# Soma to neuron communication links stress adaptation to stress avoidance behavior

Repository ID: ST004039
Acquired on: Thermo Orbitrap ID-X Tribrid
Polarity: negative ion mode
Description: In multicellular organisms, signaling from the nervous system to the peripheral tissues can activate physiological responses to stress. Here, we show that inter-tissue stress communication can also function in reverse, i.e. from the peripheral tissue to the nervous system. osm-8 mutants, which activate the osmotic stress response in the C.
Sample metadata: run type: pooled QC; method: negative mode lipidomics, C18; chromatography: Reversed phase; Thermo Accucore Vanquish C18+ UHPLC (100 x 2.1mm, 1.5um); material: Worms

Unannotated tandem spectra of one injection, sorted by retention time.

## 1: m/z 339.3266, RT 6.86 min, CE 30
146.897 <15>
210.225 <18>
299.781 <16>
339.330 <100>

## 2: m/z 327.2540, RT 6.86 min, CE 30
59.014 <53>
59.020 <19>
64.519 <17>
66.506 <17>
137.806 <20>
273.611 <22>
294.477 <20>
327.256 <100>

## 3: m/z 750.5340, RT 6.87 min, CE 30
111.374 <13>
154.045 <17>
218.768 <13>
750.526 <100>

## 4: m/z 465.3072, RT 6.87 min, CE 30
59.014 <100>
86.058 <31>
236.146 <24>
391.323 <24>
440.120 <25>

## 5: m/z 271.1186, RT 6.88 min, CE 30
54.046 <21>
59.014 <31>
82.095 <19>
87.009 <32>
97.065 <21>
218.012 <24>
245.069 <26>
271.122 <100>

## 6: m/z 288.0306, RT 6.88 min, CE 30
59.014 <100>
185.964 <5>
203.973 <11>
227.974 <13>
228.981 <3>

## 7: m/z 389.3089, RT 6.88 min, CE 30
59.014 <100>
87.009 <9>
99.045 <6>

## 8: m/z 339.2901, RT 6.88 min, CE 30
59.013 <89>
63.887 <93>
65.014 <93>
82.037 <88>
82.907 <100>
138.011 <89>

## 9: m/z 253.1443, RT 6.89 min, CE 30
209.156 <100>
253.144 <20>

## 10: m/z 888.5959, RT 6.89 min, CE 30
120.833 <10>
229.262 <12>
293.212 <100>
295.264 <97>
479.677 <11>

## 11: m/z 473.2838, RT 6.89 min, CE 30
55.982 <7>
59.014 <29>
209.159 <7>
212.074 <8>
470.826 <8>
473.284 <100>

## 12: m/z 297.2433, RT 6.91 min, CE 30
59.014 <6>
297.242 <100>

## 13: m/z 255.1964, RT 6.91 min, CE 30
87.009 <7>
255.197 <100>

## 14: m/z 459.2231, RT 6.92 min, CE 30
59.014 <100>
67.952 <25>
93.000 <27>
287.963 <30>
459.229 <54>

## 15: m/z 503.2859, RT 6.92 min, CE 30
59.014 <100>
139.909 <33>
251.139 <36>

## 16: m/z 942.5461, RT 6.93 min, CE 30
141.017 <100>
425.961 <3>
435.065 <3>
475.031 <3>

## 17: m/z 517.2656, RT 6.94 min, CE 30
56.043 <66>
59.014 <100>
113.062 <69>
159.085 <82>
240.286 <68>

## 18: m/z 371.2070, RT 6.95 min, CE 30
54.370 <25>
58.144 <26>
59.014 <100>
63.227 <28>
87.009 <42>
166.608 <29>
179.556 <27>
340.539 <31>
371.211 <52>

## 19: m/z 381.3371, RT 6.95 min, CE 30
53.397 <16>
103.394 <16>
145.258 <16>
181.751 <14>
297.370 <15>
348.877 <14>
381.342 <100>

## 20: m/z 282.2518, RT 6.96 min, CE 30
62.068 <6>
81.035 <6>
83.050 <8>
99.045 <8>
136.180 <6>
282.252 <100>

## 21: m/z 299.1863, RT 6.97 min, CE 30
56.028 <46>
59.014 <81>
87.009 <66>
113.061 <50>
122.909 <39>
174.908 <40>
217.006 <38>
281.211 <55>
299.189 <100>

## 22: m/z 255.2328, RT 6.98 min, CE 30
87.008 <1>
255.233 <100>

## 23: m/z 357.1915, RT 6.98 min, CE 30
59.014 <100>
87.009 <47>
110.954 <31>
143.071 <43>
241.960 <31>
247.893 <30>
357.189 <54>

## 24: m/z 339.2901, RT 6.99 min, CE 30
105.006 <9>
153.190 <8>
339.287 <100>

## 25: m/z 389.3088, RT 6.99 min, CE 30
59.014 <100>
87.009 <7>
99.045 <6>
227.193 <6>

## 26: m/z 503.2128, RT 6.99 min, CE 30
59.014 <24>
87.009 <10>
108.853 <6>
260.325 <7>
379.952 <7>
427.091 <9>
503.214 <100>

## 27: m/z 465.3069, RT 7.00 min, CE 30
59.014 <100>
172.820 <29>
194.149 <30>
256.055 <29>
375.839 <30>

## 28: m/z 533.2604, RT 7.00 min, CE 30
59.014 <100>
75.621 <34>
95.716 <35>
97.066 <52>
140.261 <38>
151.396 <34>
168.578 <34>
268.875 <38>

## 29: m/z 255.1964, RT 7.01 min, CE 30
87.008 <6>
255.197 <100>

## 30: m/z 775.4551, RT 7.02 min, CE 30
123.931 <10>
257.226 <14>
279.232 <80>
301.218 <100>
775.462 <41>

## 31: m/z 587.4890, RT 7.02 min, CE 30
70.382 <95>
84.437 <85>
117.023 <100>
130.892 <97>

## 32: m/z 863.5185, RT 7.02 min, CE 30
257.229 <11>
258.231 <13>
277.217 <100>
278.220 <98>
279.224 <52>
301.217 <77>
302.220 <84>
303.224 <50>
788.509 <16>
789.515 <25>

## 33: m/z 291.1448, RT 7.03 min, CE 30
51.966 <43>
59.014 <100>
67.228 <55>
77.569 <40>
78.692 <37>
113.716 <49>
119.764 <44>
291.147 <58>

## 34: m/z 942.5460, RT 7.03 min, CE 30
141.017 <100>
156.024 <2>
243.872 <2>
277.217 <4>
301.215 <3>
373.828 <3>
786.512 <4>

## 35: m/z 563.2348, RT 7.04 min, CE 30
66.351 <37>
77.005 <30>
99.045 <36>
164.238 <31>
301.420 <33>
503.213 <100>

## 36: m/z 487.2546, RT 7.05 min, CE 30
59.014 <100>
60.919 <26>
97.066 <26>
146.949 <23>

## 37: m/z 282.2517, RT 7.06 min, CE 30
59.123 <8>
84.829 <5>
86.594 <6>
124.188 <6>
154.582 <7>
282.253 <100>

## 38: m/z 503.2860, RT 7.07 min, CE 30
59.014 <100>
113.061 <62>
467.994 <42>

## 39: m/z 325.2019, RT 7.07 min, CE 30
242.103 <100>

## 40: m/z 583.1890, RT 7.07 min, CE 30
87.009 <10>
146.111 <11>
293.070 <100>
361.136 <13>
472.237 <12>

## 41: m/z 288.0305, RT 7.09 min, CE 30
59.014 <100>
185.963 <7>
203.974 <8>
227.973 <18>
228.981 <6>

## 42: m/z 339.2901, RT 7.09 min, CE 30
59.014 <100>
115.967 <88>

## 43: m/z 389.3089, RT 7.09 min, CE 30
57.035 <8>
59.014 <100>
87.009 <17>
357.311 <6>

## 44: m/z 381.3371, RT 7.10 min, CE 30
62.895 <12>
146.113 <12>
151.024 <13>
206.209 <13>
239.890 <12>
296.959 <12>
381.341 <100>

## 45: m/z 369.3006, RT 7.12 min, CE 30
59.014 <37>
116.352 <19>
117.828 <18>
320.411 <23>
369.304 <100>

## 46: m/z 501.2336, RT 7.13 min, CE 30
59.014 <100>
71.901 <32>
97.066 <36>
108.848 <29>
113.062 <33>
146.858 <32>
491.028 <31>
501.234 <55>

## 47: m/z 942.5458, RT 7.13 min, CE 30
122.790 <4>
133.763 <4>
134.471 <4>
141.017 <100>
241.926 <5>
505.349 <4>

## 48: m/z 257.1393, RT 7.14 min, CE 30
57.034 <46>
87.009 <56>
111.918 <26>
137.061 <33>
153.092 <55>
169.088 <34>
213.113 <50>
257.141 <100>

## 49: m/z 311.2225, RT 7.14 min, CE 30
267.232 <31>
311.222 <100>

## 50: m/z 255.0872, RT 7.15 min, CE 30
173.045 <100>

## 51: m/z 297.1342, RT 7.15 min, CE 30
215.092 <100>

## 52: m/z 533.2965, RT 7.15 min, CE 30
86.040 <100>
113.061 <100>
149.184 <94>
187.824 <97>
288.855 <89>

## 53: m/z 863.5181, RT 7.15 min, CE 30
248.736 <29>
277.217 <62>
278.221 <100>
301.218 <63>
302.221 <81>
303.227 <48>
304.235 <29>
473.100 <28>
595.259 <29>
789.527 <30>

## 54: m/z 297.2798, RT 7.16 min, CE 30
215.092 <1>
297.280 <100>

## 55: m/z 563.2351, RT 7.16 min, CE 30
68.167 <3>
122.417 <3>
503.215 <100>
504.211 <5>

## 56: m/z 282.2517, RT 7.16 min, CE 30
56.590 <6>
59.014 <6>
76.537 <6>
111.080 <6>
213.549 <6>
282.252 <100>

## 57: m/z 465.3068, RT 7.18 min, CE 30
55.922 <31>
59.014 <100>
103.980 <27>
113.962 <30>
383.354 <95>
448.897 <27>

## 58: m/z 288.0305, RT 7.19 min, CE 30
59.014 <100>
185.963 <6>
203.973 <11>
227.973 <14>
228.983 <4>

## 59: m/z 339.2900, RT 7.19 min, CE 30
77.322 <8>
95.305 <7>
101.559 <8>
231.375 <8>
290.293 <8>
339.287 <100>

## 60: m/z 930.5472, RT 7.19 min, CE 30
141.017 <100>
248.941 <10>
404.813 <12>
416.998 <11>
515.568 <10>
527.578 <9>

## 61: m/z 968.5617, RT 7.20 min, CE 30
141.017 <100>
165.110 <4>
239.088 <3>
301.216 <4>
303.234 <7>
372.014 <3>
812.511 <4>

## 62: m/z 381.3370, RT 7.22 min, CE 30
55.867 <12>
69.454 <10>
79.371 <11>
117.210 <11>
154.840 <12>
210.092 <10>
381.341 <100>

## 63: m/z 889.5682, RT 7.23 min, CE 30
168.043 <9>
258.232 <15>
301.216 <35>
302.222 <56>
303.230 <91>
304.236 <100>
305.239 <64>
306.242 <15>
814.539 <9>
815.542 <30>

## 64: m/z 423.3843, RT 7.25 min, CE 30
58.576 <5>
76.767 <4>
235.238 <5>
423.386 <100>

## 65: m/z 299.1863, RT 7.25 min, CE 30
59.014 <35>
87.008 <43>
94.130 <24>
97.066 <27>
147.993 <25>
217.004 <40>
299.188 <100>

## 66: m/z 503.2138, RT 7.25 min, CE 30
59.014 <27>
182.022 <5>
312.385 <6>
503.214 <100>

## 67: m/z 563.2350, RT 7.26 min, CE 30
224.871 <3>
342.955 <3>
503.214 <100>
504.216 <6>

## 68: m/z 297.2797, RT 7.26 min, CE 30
59.014 <4>
297.281 <100>

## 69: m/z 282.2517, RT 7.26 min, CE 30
63.207 <7>
76.287 <6>
77.935 <6>
98.740 <6>
101.814 <7>
282.252 <100>

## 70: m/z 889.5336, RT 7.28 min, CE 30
168.043 <9>
258.231 <11>
301.216 <41>
302.221 <60>
303.231 <88>
304.236 <100>
305.239 <61>
306.244 <11>
814.533 <10>
815.538 <24>

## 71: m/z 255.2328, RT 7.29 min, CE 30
87.009 <1>
255.233 <100>

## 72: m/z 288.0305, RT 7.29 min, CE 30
50.045 <2>
59.014 <100>
185.963 <5>
203.972 <12>
227.974 <16>
228.009 <2>
228.979 <3>

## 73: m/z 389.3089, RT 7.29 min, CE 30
59.014 <100>
66.653 <5>
87.009 <12>
131.542 <6>
236.671 <7>

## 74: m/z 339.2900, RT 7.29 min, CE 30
59.014 <7>
69.982 <7>
90.018 <7>
295.227 <10>
339.287 <100>

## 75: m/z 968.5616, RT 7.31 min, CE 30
141.017 <100>
204.824 <3>
301.218 <5>
303.234 <6>
772.521 <3>

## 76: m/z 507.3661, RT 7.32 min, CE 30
59.014 <90>
262.884 <81>
425.360 <100>
496.401 <67>

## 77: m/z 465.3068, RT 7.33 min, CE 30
59.014 <100>
87.009 <40>
113.885 <36>
209.254 <44>
383.352 <73>
405.287 <43>

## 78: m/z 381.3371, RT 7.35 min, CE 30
61.928 <100>
88.960 <100>
134.929 <89>

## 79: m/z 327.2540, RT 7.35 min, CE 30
53.080 <17>
59.014 <55>
82.989 <19>
153.090 <16>
229.091 <19>
327.257 <100>

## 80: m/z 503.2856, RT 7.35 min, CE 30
59.014 <100>
87.009 <57>
167.856 <46>

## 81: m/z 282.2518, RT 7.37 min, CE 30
63.825 <6>
69.194 <6>
93.264 <8>
103.534 <7>
154.056 <7>
220.416 <8>
282.252 <100>

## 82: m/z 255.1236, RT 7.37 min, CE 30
87.009 <79>
255.124 <100>

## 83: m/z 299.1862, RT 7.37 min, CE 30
59.014 <71>
61.976 <23>
87.009 <46>
98.002 <26>
143.071 <28>
217.005 <39>
299.189 <100>

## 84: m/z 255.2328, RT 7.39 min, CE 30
87.008 <1>
255.233 <100>

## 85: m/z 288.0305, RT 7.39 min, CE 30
59.014 <100>
87.052 <2>
120.956 <2>
185.963 <6>
203.973 <16>
214.210 <2>
227.972 <14>
228.981 <5>
263.293 <2>

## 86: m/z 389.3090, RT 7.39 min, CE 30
50.757 <6>
57.035 <7>
59.014 <100>
60.678 <7>
113.624 <7>
140.799 <5>

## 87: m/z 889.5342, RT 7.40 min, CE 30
202.969 <21>
301.218 <68>
302.219 <100>
303.230 <96>
304.235 <94>
305.242 <36>
387.266 <19>
815.546 <26>

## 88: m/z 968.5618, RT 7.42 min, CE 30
126.991 <7>
141.017 <100>
187.102 <7>
217.003 <9>
262.850 <7>
325.779 <7>
514.413 <8>

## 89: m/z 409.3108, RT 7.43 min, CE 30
64.093 <1>
185.234 <1>
189.986 <1>
233.751 <1>
409.311 <100>

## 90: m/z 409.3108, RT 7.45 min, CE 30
53.617 <48>
57.364 <43>
80.934 <42>
95.909 <51>
188.458 <48>
193.379 <45>
241.443 <49>
409.308 <100>

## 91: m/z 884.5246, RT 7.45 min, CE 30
241.013 <21>
242.016 <17>
281.249 <22>
282.254 <12>
301.215 <52>
302.222 <11>
336.251 <12>
884.527 <100>

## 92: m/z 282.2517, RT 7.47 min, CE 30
87.914 <6>
128.089 <6>
214.075 <7>
279.125 <6>
282.252 <100>

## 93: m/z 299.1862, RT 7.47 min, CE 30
59.014 <50>
74.941 <26>
111.128 <28>
176.852 <29>
217.002 <65>
241.161 <32>
299.189 <100>

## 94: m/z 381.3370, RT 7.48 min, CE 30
68.037 <11>
200.929 <14>
217.002 <14>
320.378 <14>
381.341 <100>

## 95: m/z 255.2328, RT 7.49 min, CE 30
87.009 <1>
255.233 <100>

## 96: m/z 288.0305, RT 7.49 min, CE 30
52.050 <2>
59.014 <100>
67.044 <2>
185.963 <5>
203.973 <13>
227.972 <13>
228.981 <3>

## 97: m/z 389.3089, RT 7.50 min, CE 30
54.898 <6>
59.014 <100>
87.009 <7>
333.246 <6>

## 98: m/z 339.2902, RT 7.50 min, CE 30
62.982 <8>
339.288 <100>

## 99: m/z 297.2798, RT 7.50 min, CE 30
89.980 <13>
297.282 <100>

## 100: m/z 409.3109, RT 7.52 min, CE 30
75.012 <77>
91.409 <82>
106.150 <92>
117.814 <100>

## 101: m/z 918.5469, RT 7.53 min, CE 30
102.758 <5>
141.017 <100>
499.040 <5>
557.033 <5>

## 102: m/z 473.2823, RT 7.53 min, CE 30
59.014 <32>
81.029 <6>
118.123 <6>
124.847 <7>
268.257 <8>
473.283 <100>

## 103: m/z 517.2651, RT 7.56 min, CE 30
56.058 <39>
59.014 <100>
65.075 <35>
99.045 <42>
113.061 <62>
181.956 <41>
352.226 <32>

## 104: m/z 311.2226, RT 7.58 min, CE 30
223.207 <34>
311.223 <100>

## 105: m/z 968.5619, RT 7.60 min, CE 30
141.017 <100>
220.755 <3>
303.234 <6>
459.086 <3>

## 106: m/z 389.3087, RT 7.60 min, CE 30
59.014 <100>
59.383 <7>
79.470 <6>
87.009 <15>

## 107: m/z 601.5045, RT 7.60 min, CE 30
80.835 <94>
90.337 <92>
114.383 <100>
136.594 <100>

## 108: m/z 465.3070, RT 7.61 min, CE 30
57.955 <22>
59.014 <100>
405.286 <37>

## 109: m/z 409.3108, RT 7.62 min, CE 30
60.156 <13>
70.567 <13>
71.372 <15>
85.396 <12>
119.652 <13>
190.069 <13>
196.721 <14>
217.069 <16>
409.311 <100>

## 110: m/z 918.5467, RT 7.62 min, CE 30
141.017 <100>
183.848 <7>
423.827 <7>
704.380 <7>

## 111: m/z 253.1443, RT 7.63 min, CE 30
209.155 <100>
253.146 <20>

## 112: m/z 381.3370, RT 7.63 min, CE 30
222.110 <17>
325.219 <13>
359.873 <13>
381.342 <100>

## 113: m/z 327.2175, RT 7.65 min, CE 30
59.014 <100>
327.216 <43>

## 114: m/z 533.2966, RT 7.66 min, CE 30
59.014 <100>
94.059 <47>
99.045 <67>
113.061 <56>
124.919 <46>
290.365 <48>
306.042 <50>
329.693 <47>

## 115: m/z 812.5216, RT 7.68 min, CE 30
168.043 <12>
203.181 <4>
224.069 <7>
257.227 <18>
259.242 <8>
301.217 <71>
303.233 <100>
304.236 <5>
528.311 <4>
812.525 <5>

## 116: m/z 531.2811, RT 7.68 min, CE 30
59.014 <100>
87.009 <77>
106.910 <59>
431.088 <63>

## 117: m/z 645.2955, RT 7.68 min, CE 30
92.063 <19>
156.177 <20>
561.201 <100>
562.198 <24>
629.265 <61>
630.260 <25>
645.295 <33>

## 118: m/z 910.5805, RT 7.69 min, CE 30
109.082 <26>
112.021 <29>
226.744 <28>
295.265 <100>
315.198 <45>
512.154 <29>
773.411 <35>
858.069 <36>
